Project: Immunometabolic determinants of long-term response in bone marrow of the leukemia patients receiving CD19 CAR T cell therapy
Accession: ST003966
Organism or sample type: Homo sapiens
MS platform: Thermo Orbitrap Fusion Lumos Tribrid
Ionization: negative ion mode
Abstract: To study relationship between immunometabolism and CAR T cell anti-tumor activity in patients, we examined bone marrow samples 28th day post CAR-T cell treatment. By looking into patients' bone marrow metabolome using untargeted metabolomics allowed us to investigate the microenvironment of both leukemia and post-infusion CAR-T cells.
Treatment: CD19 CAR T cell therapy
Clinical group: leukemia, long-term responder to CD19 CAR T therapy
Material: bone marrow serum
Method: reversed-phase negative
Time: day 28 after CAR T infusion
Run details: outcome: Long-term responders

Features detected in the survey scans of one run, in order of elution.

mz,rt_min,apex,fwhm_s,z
417.214,8.41,4.4e5,3,-
198.982,8.41,3.2e5,17,-
409.051,8.41,1.9e5,30,-
231.142,8.41,1.7e5,29,-
571.023,8.41,1.7e5,19,-
260.997,8.42,7.5e5,15,-
171.007,8.42,1.7e5,39,-
526.248,8.43,6.3e5,5,1
609.317,8.43,2.9e5,5,-
251.129,8.44,8.1e5,2,-
455.229,8.44,7.8e5,3,-
514.302,8.44,6.2e5,2,-
301.048,8.44,2.4e5,24,-
255.822,8.44,1.7e5,12,-
553.033,8.44,1.7e5,19,-
465.250,8.45,1.2e6,2,1
307.119,8.45,7.4e5,2,-
130.993,8.45,4.8e5,7,-
194.988,8.45,4.6e5,35,-
265.010,8.46,5.7e5,58,-
315.027,8.46,4.4e5,49,-
606.330,8.47,4.6e5,3,-
234.983,8.47,2.2e5,12,-
197.003,8.48,6.7e5,33,-
169.008,8.48,3.0e5,49,-
128.997,8.48,2.6e5,65,-
219.845,8.48,2.0e5,39,-
499.291,8.49,9.5e5,3,-
212.997,8.49,4.3e5,50,-
157.087,8.49,4.3e5,6,-
243.033,8.49,3.0e5,3,-
497.276,8.50,1.2e6,3,-
611.380,8.50,3.6e5,3,-
287.223,8.50,3.2e5,6,-
565.302,8.50,1.8e5,2,-
202.994,8.51,6.9e5,49,-
271.001,8.51,5.9e5,69,-
299.187,8.51,4.9e5,6,-
229.874,8.51,1.8e5,37,-
267.026,8.51,1.7e5,39,-
509.276,8.52,6.8e5,2,-
154.993,8.52,4.4e5,45,-
260.979,8.52,2.9e5,29,-
207.005,8.53,4.2e5,41,-
211.019,8.53,2.4e5,34,-
531.030,8.53,1.6e5,8,-
608.319,8.54,4.1e5,61,-
299.033,8.54,2.1e5,35,-
253.145,8.54,2.1e5,12,-
429.195,8.54,1.8e5,4,-
516.318,8.56,5.1e5,4,-
305.023,8.57,9.9e5,47,-
775.302,8.57,2.5e5,3,-
306.983,8.57,2.4e5,10,-
276.991,8.58,1.1e6,52,-
319.039,8.58,5.3e5,34,-
248.979,8.58,5.1e5,5,-
285.016,8.58,4.8e5,66,-
249.016,8.58,3.5e5,53,-
213.023,8.58,2.2e5,2,-
207.103,8.59,1.2e6,4,-
251.092,8.59,7.8e5,2,-
227.129,8.59,2.5e5,2,-
201.015,8.59,1.8e5,11,-
229.009,8.60,9.4e5,27,-
343.020,8.60,6.2e5,72,-
595.290,8.60,5.9e5,20,1
528.264,8.60,5.0e5,7,1
530.302,8.60,3.8e5,55,-
335.033,8.60,3.7e5,59,-
134.895,8.60,2.7e5,47,-
217.009,8.60,2.5e5,44,-
214.994,8.61,1.0e6,32,-
495.297,8.61,3.6e5,2,-
237.016,8.61,2.5e5,44,-
183.139,8.62,1.1e6,3,-
442.998,8.62,1.9e5,20,-
250.995,8.63,6.3e5,52,-
162.999,8.63,3.1e5,5,-
635.036,8.63,1.9e5,4,-
229.145,8.63,1.7e5,4,-
317.212,8.64,1.2e6,2,-
561.232,8.64,1.0e6,2,-
337.142,8.64,5.3e5,5,-
275.013,8.64,3.5e5,47,-
411.185,8.64,2.6e5,4,-
166.993,8.64,2.6e5,51,-
496.304,8.65,8.4e5,4,-
269.022,8.65,3.9e5,44,-
279.026,8.65,2.2e5,31,-
289.028,8.66,2.5e5,30,-
255.160,8.67,1.0e6,3,-
611.380,8.67,8.8e5,3,-
257.004,8.67,5.1e5,85,-
284.980,8.67,3.5e5,20,-
181.008,8.67,1.7e5,25,-
285.207,8.68,8.6e5,4,-
187.134,8.68,8.6e5,2,-
589.301,8.69,3.6e5,3,-
265.143,8.69,3.0e5,2,-
185.118,8.69,2.5e5,6,-
204.082,8.70,7.3e5,3,-
241.145,8.70,2.8e5,5,-
369.174,8.70,2.7e5,4,-
162.982,8.70,1.9e5,23,-
329.004,8.71,1.1e6,58,-
236.979,8.71,1.0e6,4,-
281.022,8.71,3.1e5,35,-
626.363,8.71,2.2e5,3,-
603.030,8.71,1.8e5,20,-
234.983,8.71,1.8e5,4,-
233.021,8.72,3.1e5,3,-
295.132,8.72,2.3e5,3,-
571.023,8.73,1.7e5,6,-
361.010,8.74,1.2e6,56,-
272.997,8.74,9.4e5,39,-
620.345,8.74,8.1e5,3,-
613.301,8.74,5.6e5,2,-
317.023,8.74,5.3e5,38,-
178.296,8.74,3.6e5,20,-
509.007,8.74,2.3e5,15,-
444.995,8.74,1.9e5,27,-
236.096,8.74,1.6e5,3,-
287.013,8.75,8.9e5,42,-
335.014,8.75,8.7e5,53,-
481.313,8.75,8.6e5,52,-
224.996,8.75,7.6e5,41,-
507.329,8.75,7.5e5,65,-
230.988,8.75,7.4e5,23,-
288.992,8.75,6.3e5,43,-
294.982,8.75,5.7e5,4,-
634.334,8.75,4.1e5,63,-
347.033,8.75,4.1e5,55,-
198.999,8.75,3.9e5,36,-
309.017,8.75,3.8e5,46,-
367.039,8.75,3.6e5,41,-
227.012,8.75,2.8e5,42,-
638.278,8.75,2.3e5,43,-
161.046,8.75,2.2e5,9,-
271.191,8.75,2.1e5,4,-
173.926,8.75,2.1e5,33,-
171.007,8.75,2.0e5,7,-
324.017,8.75,1.9e5,15,-
471.048,8.75,1.7e5,5,-
385.169,8.76,4.6e5,5,-
329.023,8.76,3.5e5,47,-
612.262,8.76,2.4e5,47,-
357.037,8.77,2.2e5,34,-
337.029,8.78,1.2e6,38,-
219.005,8.78,5.2e5,34,-
297.017,8.78,4.5e5,48,-
647.237,8.78,3.5e5,3,-
221.004,8.78,3.1e5,58,-
487.042,8.78,2.8e5,28,-
213.015,8.78,2.6e5,27,-
194.924,8.78,1.9e5,4,-
519.048,8.78,1.8e5,6,-
447.135,8.79,1.0e6,8,1
333.018,8.79,8.5e5,74,-
316.987,8.79,7.9e5,18,-
379.039,8.79,3.6e5,46,-
140.996,8.79,2.1e5,31,-
463.041,8.79,1.9e5,9,-
300.992,8.80,1.2e6,46,-
318.983,8.80,9.1e5,30,-
303.007,8.80,9.1e5,49,-
296.979,8.80,5.5e5,7,-
301.029,8.80,2.7e5,33,-
333.054,8.80,2.1e5,22,-
539.036,8.80,1.8e5,4,-
446.991,8.80,1.8e5,8,-
315.008,8.81,7.9e5,55,-
321.147,8.81,5.2e5,4,-
286.976,8.81,2.3e5,4,-
162.982,8.81,1.8e5,6,-
284.997,8.82,1.0e6,65,-
280.985,8.82,8.6e5,41,-
295.001,8.82,7.0e5,46,-
178.298,8.82,5.2e5,8,-
239.013,8.82,2.2e5,49,-
231.005,8.83,6.0e5,45,-
611.380,8.84,1.2e6,6,1
548.232,8.84,1.2e6,2,-
607.350,8.84,1.1e6,3,1
319.019,8.84,6.7e5,38,-
241.145,8.84,4.8e5,2,-
481.188,8.84,3.2e5,5,-
259.019,8.84,2.1e5,39,-
521.007,8.84,1.8e5,9,-
493.050,8.84,1.8e5,7,-
267.006,8.85,7.4e5,58,-
342.983,8.85,5.6e5,9,-
478.199,8.86,8.4e5,2,-
307.019,8.86,6.7e5,25,-
543.010,8.86,2.0e5,7,-
142.993,8.86,1.8e5,9,-
268.985,8.87,6.6e5,48,-
277.010,8.87,4.4e5,65,-
293.022,8.87,3.2e5,30,-
290.988,8.87,5.3e5,47,-
549.020,8.89,2.4e5,20,-
356.979,8.89,2.1e5,6,-
535.004,8.89,1.8e5,6,-
346.995,8.90,1.1e6,48,-
261.016,8.90,5.1e5,38,-
349.029,8.90,4.8e5,54,-
381.035,8.90,4.6e5,56,-
351.045,8.90,4.3e5,40,-
129.936,8.90,2.5e5,50,-
541.014,8.90,2.0e5,16,-
245.003,8.91,6.4e5,63,-
447.260,8.91,5.5e5,2,-
526.248,8.91,5.3e5,10,-
334.977,8.91,3.8e5,18,-
251.012,8.91,3.6e5,43,-
609.365,8.91,2.7e5,5,-
363.045,8.91,2.1e5,14,-
194.924,8.91,2.0e5,5,-
306.982,8.93,4.6e5,27,-
178.298,8.93,4.3e5,5,-
338.989,8.94,1.1e6,20,-
548.232,8.94,9.1e5,2,-
339.026,8.94,4.0e5,44,-
285.207,8.94,3.3e5,4,-
295.020,8.94,3.1e5,70,-
245.021,8.94,2.2e5,18,-
143.071,8.95,2.3e5,5,-
221.155,8.96,1.1e6,2,-
328.986,8.96,3.8e5,48,-
429.196,8.97,1.2e6,5,1
374.989,8.97,1.0e6,40,-
514.284,8.97,9.3e5,5,1
298.976,8.97,4.6e5,9,-
407.033,8.97,3.8e5,66,-
327.026,8.97,3.2e5,50,-
345.035,8.97,2.2e5,5,-
193.090,8.98,5.8e5,5,-
851.564,8.99,2.1e5,6,-
412.987,8.99,1.9e5,5,-
351.026,9.00,3.4e5,45,-
411.046,9.00,3.4e5,36,-
357.016,9.01,8.3e5,34,-
341.023,9.01,4.0e5,47,-
391.039,9.01,2.6e5,33,-
309.102,9.01,2.6e5,3,-
571.023,9.01,1.8e5,5,-
289.106,9.02,1.2e6,2,-
298.994,9.02,1.1e6,10,-
283.191,9.02,2.8e5,6,-
321.147,9.03,5.0e5,5,-
325.010,9.04,1.2e6,24,-
383.051,9.04,3.8e5,30,-
573.020,9.04,2.2e5,10,-
312.172,9.04,2.0e5,24,-
309.171,9.05,1.1e6,4,-
369.035,9.05,8.5e5,53,-
519.048,9.05,2.2e5,7,-
332.998,9.06,9.7e5,50,-
204.989,9.06,9.5e5,40,-
302.988,9.06,8.6e5,30,-
524.336,9.06,8.6e5,22,1
232.984,9.06,8.1e5,11,-
327.008,9.06,6.7e5,52,-
401.042,9.06,5.9e5,52,-
216.989,9.06,5.6e5,40,-
464.315,9.06,4.1e5,17,-
439.040,9.06,3.9e5,53,-
344.979,9.06,3.7e5,4,-
325.029,9.06,3.4e5,51,-
371.032,9.06,3.1e5,37,-
497.044,9.06,2.4e5,35,-
399.046,9.06,2.4e5,34,-
395.244,9.07,8.5e5,2,-
359.014,9.07,7.3e5,45,-
353.024,9.07,7.0e5,63,-
379.020,9.07,7.0e5,57,-
210.999,9.07,4.7e5,78,-
361.029,9.07,3.8e5,45,-
366.983,9.07,3.7e5,19,-
270.981,9.07,3.6e5,38,-
187.134,9.07,3.0e5,6,-
325.184,9.07,2.7e5,52,-
491.054,9.07,2.5e5,36,-
337.010,9.08,1.1e6,36,-
353.004,9.08,1.1e6,61,-
350.989,9.09,8.8e5,37,-
427.041,9.09,3.7e5,85,-
370.995,9.10,1.1e6,29,-
399.026,9.10,7.4e5,49,-
367.020,9.10,6.9e5,64,-
330.982,9.10,4.0e5,46,-
403.039,9.10,2.9e5,24,-
377.004,9.11,8.8e5,53,-
236.996,9.11,7.7e5,40,-
311.013,9.11,6.9e5,36,-
347.014,9.11,6.6e5,63,-
397.030,9.11,6.6e5,64,-
373.030,9.11,3.3e5,33,-
359.033,9.11,2.9e5,53,-
221.004,9.11,2.5e5,5,-
535.042,9.11,2.1e5,7,-
344.998,9.12,8.0e5,50,-
298.976,9.12,3.2e5,3,-
425.043,9.12,2.4e5,3,-
583.023,9.12,2.4e5,17,-
320.979,9.12,2.3e5,5,-
383.032,9.13,4.0e5,46,-
385.030,9.14,5.7e5,78,-
495.332,9.14,5.4e5,3,-
449.328,9.14,5.2e5,3,-
343.000,9.15,1.2e6,23,-
195.139,9.15,8.2e5,2,-
593.366,9.15,3.6e5,13,-
553.032,9.15,2.9e5,23,-
312.992,9.16,6.8e5,52,-
391.020,9.16,5.6e5,46,-
178.298,9.16,5.6e5,10,-
364.985,9.16,4.6e5,48,-
509.044,9.16,4.4e5,82,-
405.036,9.16,3.2e5,17,-
431.052,9.16,2.7e5,18,-
437.043,9.16,2.5e5,4,-
447.064,9.16,2.3e5,5,-
375.007,9.18,1.2e6,33,-
592.363,9.18,9.3e5,17,-
564.331,9.18,4.2e5,63,-
393.036,9.18,3.3e5,42,-
473.276,9.19,8.6e5,2,-
389.023,9.19,5.5e5,40,-
321.147,9.19,5.0e5,6,-
417.037,9.19,4.6e5,74,-
336.973,9.19,2.4e5,3,-
443.053,9.20,2.5e5,23,-
535.003,9.20,2.1e5,2,-
584.357,9.21,5.0e5,2,-
323.163,9.21,4.9e5,3,-
341.233,9.21,4.4e5,7,-
387.026,9.22,1.2e6,93,-
397.011,9.22,1.0e6,50,-
129.936,9.22,3.2e5,27,-
258.981,9.22,3.0e5,11,-
369.016,9.23,6.2e5,56,-
448.987,9.23,4.3e5,46,-
413.042,9.23,4.0e5,39,-
571.022,9.23,3.0e5,22,-
437.043,9.23,2.9e5,6,-
173.926,9.23,2.1e5,5,-
382.995,9.24,8.9e5,40,-
313.239,9.24,8.4e5,4,-
304.986,9.24,5.1e5,94,-
443.034,9.24,4.8e5,59,-
445.049,9.24,3.3e5,20,-
271.191,9.25,1.0e6,3,-
269.002,9.25,6.6e5,89,-
674.322,9.25,4.8e5,16,-
449.043,9.25,4.8e5,56,-
531.047,9.25,4.2e5,65,-
792.532,9.25,3.4e5,12,-
587.036,9.25,3.0e5,5,-
425.043,9.25,2.4e5,5,-
285.207,9.26,9.3e5,4,-
493.050,9.26,4.1e5,58,-
421.030,9.27,6.1e5,36,-
475.040,9.27,4.3e5,46,-
415.058,9.27,3.3e5,26,-
503.053,9.27,3.1e5,11,-
415.039,9.27,3.0e5,25,-
271.018,9.27,2.4e5,5,-
392.998,9.28,8.7e5,35,-
401.023,9.28,8.2e5,34,-
394.995,9.28,7.7e5,46,-
423.027,9.28,4.8e5,48,-
395.034,9.28,4.1e5,107,-
208.984,9.28,2.3e5,6,-
307.192,9.29,2.8e5,4,-
415.002,9.30,1.1e6,44,-
283.191,9.30,1.0e6,6,-
409.030,9.30,4.7e5,56,-
154.993,9.30,2.7e5,8,-
407.014,9.31,7.5e5,45,-
375.026,9.31,5.0e5,66,-
392.980,9.31,4.3e5,26,-
465.037,9.31,4.2e5,65,-
447.064,9.31,2.5e5,4,-
878.592,9.32,3.0e5,13,-
443.053,9.32,2.5e5,3,-
527.053,9.32,2.5e5,6,-
420.993,9.34,5.9e5,41,-
377.023,9.34,5.8e5,60,-
435.045,9.34,2.7e5,11,-
387.008,9.35,8.1e5,49,-
431.033,9.35,6.5e5,48,-
356.979,9.35,5.0e5,22,-
424.987,9.35,4.6e5,50,-
495.330,9.35,3.1e5,9,-
270.981,9.35,2.5e5,2,-
188.998,9.35,2.4e5,10,-
593.044,9.35,2.4e5,6,-
360.992,9.36,6.5e5,43,-
340.985,9.36,6.1e5,31,-
